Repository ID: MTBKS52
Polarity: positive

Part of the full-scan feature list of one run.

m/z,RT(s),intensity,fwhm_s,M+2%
135.951,4,6.4e0,3,-
115.967,5,1.3e1,4,-
128.036,5,5.1e0,2,-
143.962,5,1.4e1,4,-
139.966,6,1.8e1,7,-
100.509,7,6.1e0,3,-
145.938,9,1.9e1,4,-
102.094,11,1.7e1,13,-
111.020,11,5.1e0,4,-
107.952,11,6.1e0,12,-
155.001,12,2.6e1,4,-
149.024,13,5.1e0,4,-
143.967,13,1.7e1,9,-
184.987,13,5.1e0,5,-
145.933,14,1.4e1,3,-
159.967,14,1.1e1,4,-
275.886,14,5.1e0,3,-
117.940,15,1.2e1,3,-
158.008,15,1.0e1,6,-
118.942,15,9.1e0,4,-
102.009,16,6.1e0,6,-
186.961,16,2.2e1,6,-
159.975,16,1.2e1,3,-
142.962,17,2.0e1,5,-
118.946,17,8.6e0,7,-
159.969,17,1.1e1,6,-
102.090,21,1.3e1,4,-
155.009,21,2.9e1,18,-
107.952,21,6.1e0,5,-
143.958,22,1.8e1,5,-
117.935,22,1.5e1,5,-
258.890,23,8.1e0,7,-
140.993,24,8.1e0,4,-
130.970,26,2.8e1,15,-
128.955,26,2.4e1,15,-
145.940,27,1.8e1,4,-
142.966,27,1.5e1,7,-
163.943,27,7.1e0,7,-
102.092,28,2.1e1,6,-
135.944,28,1.3e1,4,-
